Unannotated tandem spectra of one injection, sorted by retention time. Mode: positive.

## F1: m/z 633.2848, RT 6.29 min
[187.1130,3]  [227.1320,3]
[229.1570,3]  [313.2183,3]
[317.2087,4]  [319.2263,3]
[320.1394,16]  [321.1436,5]
[321.2065,3]  [337.1038,9]
[338.1098,3]  [357.1426,6]
[358.1578,5]  [359.2190,5]
[631.2868,3]  [631.3368,4]
[631.3897,5]  [633.2855,100]

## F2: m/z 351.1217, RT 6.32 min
[222.9761,7]  [225.1530,5]
[287.1884,6]  [293.1794,8]
[311.1891,12]  [351.1219,100]

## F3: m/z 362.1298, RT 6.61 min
[105.0345,85]  [163.0757,100]
[305.1341,37]

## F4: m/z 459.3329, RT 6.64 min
[161.1329,2]  [163.1133,1]
[199.1472,1]  [255.2363,1]
[312.2909,2]  [313.1650,1]
[381.1281,2]  [397.1172,2]
[417.1435,1]  [435.1594,3]
[440.1552,1]  [457.2801,100]
[459.3324,75]

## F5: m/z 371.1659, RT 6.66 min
[91.0538,5]  [95.0881,5]
[105.0333,6]  [121.1015,6]
[124.1177,4]  [135.1153,11]
[371.1645,100]

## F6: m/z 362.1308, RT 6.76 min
[77.0397,1]  [105.0341,100]
[106.0380,7]  [160.9920,24]
[161.9956,1]  [163.0766,53]
[164.0811,5]  [179.0032,18]
[180.0063,2]  [197.0145,14]
[215.0242,7]  [219.0336,1]
[243.1010,17]  [244.1074,1]
[319.0515,1]  [323.0633,1]
[341.0724,1]

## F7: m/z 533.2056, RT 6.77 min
[105.0344,65]  [106.0371,6]
[113.0600,4]  [133.0883,2]
[149.0609,44]  [150.0649,4]
[160.9936,6]  [163.0766,100]
[164.0796,10]  [179.0034,8]
[193.0885,3]  [197.0171,4]
[209.0655,2]  [215.0210,3]
[240.0898,2]  [277.0794,3]
[301.1133,13]  [319.0547,2]
[341.0732,3]  [351.1510,4]
[352.1548,2]  [362.1298,35]
[363.1333,5]  [381.1053,22]
[382.1072,5]  [383.1642,2]
[399.1154,24]  [400.1178,4]
[503.1435,47]  [504.1454,17]
[505.1476,4]  [507.1340,2]
[521.1533,6]  [522.1641,2]
[531.2609,8]  [531.3563,9]

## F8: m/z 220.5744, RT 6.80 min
[77.0382,16]  [95.0502,4]
[105.0343,100]  [106.0399,9]
[110.9549,4]  [132.9740,8]
[147.9848,14]  [150.9847,8]
[160.9924,84]  [161.9955,4]
[165.9970,5]  [179.0041,47]
[181.0345,5]  [197.0142,31]
[198.0166,8]  [215.0234,17]

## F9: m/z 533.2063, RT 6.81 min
[89.0602,4]  [99.0822,6]
[105.0342,85]  [106.0378,8]
[133.0872,4]  [160.9920,13]
[163.0765,100]  [164.0789,11]
[177.1130,2]  [179.0037,11]
[197.0135,8]  [198.0199,2]
[215.0265,5]  [240.0956,6]
[261.0794,3]  [277.0754,5]
[283.0285,4]  [295.0902,3]
[301.0383,7]  [301.1109,27]
[302.1150,3]  [319.0512,8]
[362.1298,49]  [363.1324,5]
[381.1046,40]  [382.1128,8]
[399.1174,49]  [400.1184,11]
[503.1423,84]  [504.1455,31]
[505.1434,2]  [507.1350,4]
[521.1531,24]  [522.1616,6]
[530.3787,4]  [531.3569,14]

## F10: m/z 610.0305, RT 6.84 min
[89.0600,2]  [102.0676,1]
[121.0657,1]  [133.0858,2]
[147.0812,1]  [166.0910,1]
[177.1152,1]  [188.1050,1]
[247.2085,1]  [291.2336,1]
[317.2117,2]  [321.2441,1]
[327.1865,1]  [365.1404,1]
[407.2066,1]  [451.2365,1]
[539.2924,1]  [551.3147,1]
[568.3141,1]  [578.3754,1]
[581.0137,1]  [595.6858,1]
[606.4326,6]  [607.3608,1]
[607.4333,6]  [608.0215,6]
[608.3613,5]  [608.4322,1]
[610.0292,100]

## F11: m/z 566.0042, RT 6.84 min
[80.0551,1]  [89.0606,3]
[102.0667,1]  [121.0658,3]
[133.0860,4]  [144.0790,1]
[147.0818,1]  [165.0910,1]
[166.0918,1]  [177.1131,2]
[247.2086,1]  [269.2520,1]
[271.1539,1]  [407.2086,2]
[451.2331,2]  [463.2600,1]
[495.2604,1]  [537.2979,1]
[562.4101,2]  [562.4941,3]
[563.3312,1]  [563.4084,3]
[563.4996,5]  [563.9973,10]
[564.3306,9]  [564.4139,1]
[564.5019,1]  [566.0023,100]

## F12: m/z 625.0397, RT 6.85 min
[331.9579,1]  [351.9651,1]
[393.9747,3]  [413.9806,1]
[415.9756,2]  [455.9919,2]
[475.9977,2]  [477.9951,5]
[540.0111,11]  [541.0129,1]
[558.0218,4]  [622.0347,100]
[622.3978,2]  [622.9006,1]
[623.0377,18]  [625.0390,8]

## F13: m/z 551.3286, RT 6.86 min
[89.0615,3]  [121.0660,3]
[133.0867,4]  [144.0778,1]
[147.0829,1]  [165.0921,1]
[166.0910,1]  [177.1134,1]
[199.0949,1]  [207.0563,1]
[214.1201,1]  [233.0708,1]
[247.2072,2]  [287.1489,1]
[331.1789,1]  [407.2069,1]
[419.2315,1]  [451.2337,2]
[463.2581,1]  [495.2640,2]
[507.2806,1]  [548.3851,1]
[549.3203,14]  [549.6562,12]
[551.3268,100]

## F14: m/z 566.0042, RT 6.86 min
[89.0601,4]  [109.1039,1]
[121.0661,2]  [133.0874,5]
[144.0780,2]  [155.0695,1]
[159.1166,1]  [177.1135,3]
[233.0713,1]  [247.2081,3]
[271.1561,1]  [291.2353,1]
[294.2536,1]  [308.2702,1]
[363.1833,1]  [407.2085,2]
[451.2327,2]  [463.2584,1]
[495.2707,2]  [534.3418,1]
[545.4869,1]  [562.4080,6]
[562.4971,5]  [563.3314,1]
[563.4083,17]  [563.5015,7]
[563.9987,12]  [564.3320,10]
[564.4115,3]  [564.5035,2]
[566.0023,100]

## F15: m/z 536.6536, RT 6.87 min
[85.1021,1]  [89.0607,4]
[102.0676,2]  [121.0660,3]
[133.0874,4]  [144.0782,1]
[147.0820,2]  [166.0934,2]
[177.1141,2]  [221.1398,1]
[233.0720,2]  [247.2095,2]
[375.2013,1]  [407.2057,3]
[451.2350,3]  [463.2586,1]
[485.2665,1]  [493.2683,1]
[495.2660,2]  [507.2745,2]
[534.3439,35]  [534.6465,16]
[534.8445,24]  [534.9810,14]
[536.6512,100]

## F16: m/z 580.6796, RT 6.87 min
[89.0608,7]  [121.0643,2]
[133.0881,10]  [166.0943,1]
[177.1139,2]  [189.0444,2]
[207.0558,1]  [209.0791,1]
[221.1409,1]  [233.0747,2]
[277.1003,2]  [291.2336,1]
[391.2085,2]  [393.2087,1]
[432.2542,1]  [451.2359,1]
[507.2812,1]  [533.3423,2]
[536.6503,2]  [536.9877,2]
[537.3205,2]  [577.3733,4]
[578.3699,33]  [578.6741,13]
[578.8705,24]  [579.0071,9]
[580.6792,100]

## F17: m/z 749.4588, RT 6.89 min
[89.0593,1]  [121.0653,1]
[133.0870,2]  [177.1135,1]
[247.2088,1]  [291.2353,1]
[746.4492,1]  [746.9479,1]
[749.4572,100]

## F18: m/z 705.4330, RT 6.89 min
[89.0604,1]  [102.0690,1]
[121.0657,1]  [124.0812,1]
[133.0873,2]  [177.1138,1]
[247.2085,1]  [291.2355,1]
[365.1407,1]  [662.3775,1]
[702.4234,1]  [702.9205,1]
[703.4241,1]  [705.4301,100]

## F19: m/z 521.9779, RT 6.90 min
[89.0611,5]  [133.0871,5]
[147.0795,3]  [177.1177,4]
[233.0688,4]  [241.2176,3]
[247.2098,2]  [251.0829,3]
[271.1535,4]  [277.0950,3]
[291.2323,2]  [331.1742,2]
[337.2017,2]  [343.2228,3]
[407.2064,5]  [419.2336,2]
[451.2389,4]  [479.2559,3]
[490.3181,4]  [495.2544,2]
[498.7906,2]  [518.3785,15]
[519.3835,100]  [519.9698,25]
[520.3059,22]  [520.3876,16]
[521.9759,99]

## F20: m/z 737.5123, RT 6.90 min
[133.0871,1]  [177.1140,1]
[705.4296,4]  [705.9334,4]
[706.4358,1]  [713.4148,1]
[713.9170,1]  [734.4292,1]
[734.9367,1]  [735.4355,2]
[735.9351,1]  [737.5115,100]

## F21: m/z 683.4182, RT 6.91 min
[89.0606,1]  [121.0663,1]
[133.0873,2]  [177.1133,1]
[247.2087,1]  [291.2357,1]
[640.3638,1]  [680.4093,1]
[680.9077,1]  [681.4128,1]
[683.4170,100]

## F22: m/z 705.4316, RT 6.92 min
[89.0609,1]  [121.0664,1]
[133.0865,1]  [177.1127,1]
[247.2084,1]  [291.2364,1]
[365.1403,2]  [661.4027,1]
[702.4213,1]  [702.9203,1]
[703.4300,1]  [705.4305,100]

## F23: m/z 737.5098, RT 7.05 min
[341.2066,1]  [379.1524,1]
[385.1808,1]  [698.3896,1]
[734.4496,12]  [734.9504,9]
[735.4553,6]  [735.9482,1]
[737.5101,100]

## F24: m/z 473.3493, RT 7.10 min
[133.0866,1]  [473.3495,100]

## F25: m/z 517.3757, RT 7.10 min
[133.0871,1]  [517.3760,100]

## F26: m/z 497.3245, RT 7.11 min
[89.0604,2]  [133.0862,3]
[177.1141,1]  [379.1632,1]
[397.1763,1]  [415.1862,1]
[433.1973,1]  [494.3148,3]
[494.8180,2]  [495.3206,2]
[497.3239,100]

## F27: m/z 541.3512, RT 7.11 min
[89.0606,1]  [133.0864,1]
[177.1127,1]  [538.3420,2]
[538.8448,2]  [539.3456,1]
[541.3501,100]

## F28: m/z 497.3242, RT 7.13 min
[89.0601,2]  [133.0862,2]
[177.1130,1]  [379.1629,1]
[415.1880,1]  [433.1940,1]
[494.3152,3]  [494.8165,3]
[495.3195,1]  [497.3232,100]

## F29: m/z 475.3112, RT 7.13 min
[133.0865,2]  [472.3018,3]
[472.8033,3]  [473.3494,100]
[475.3102,75]

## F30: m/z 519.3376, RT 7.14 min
[89.0603,1]  [133.0863,2]
[516.3276,2]  [516.8282,2]
[517.3769,59]  [519.3372,100]

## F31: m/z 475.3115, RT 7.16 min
[89.0602,2]  [133.0869,2]
[277.1006,1]  [472.3034,7]
[472.8045,4]  [473.3492,55]
[475.3102,100]

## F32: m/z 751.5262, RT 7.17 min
[751.5259,100]

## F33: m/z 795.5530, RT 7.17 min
[795.5528,100]

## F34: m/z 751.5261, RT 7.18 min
[751.5262,100]

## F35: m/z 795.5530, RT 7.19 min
[795.5526,100]

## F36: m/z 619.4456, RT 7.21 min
[477.9952,1]  [540.0122,2]
[558.0233,1]  [619.4458,100]

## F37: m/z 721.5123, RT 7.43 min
[663.4686,1]  [719.4955,1]
[721.5130,100]

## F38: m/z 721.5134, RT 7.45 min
[719.4868,1]  [721.5129,100]

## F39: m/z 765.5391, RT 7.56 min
[762.5101,1]  [763.5291,1]
[765.5389,100]

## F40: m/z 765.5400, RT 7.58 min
[311.2598,1]  [763.4684,1]
[763.5124,1]  [765.5393,100]

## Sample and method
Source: Homo sapiens
MS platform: maXis
Material: rectal swab
Clinical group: pregnant
Treatment: after probiotic supplement
Method: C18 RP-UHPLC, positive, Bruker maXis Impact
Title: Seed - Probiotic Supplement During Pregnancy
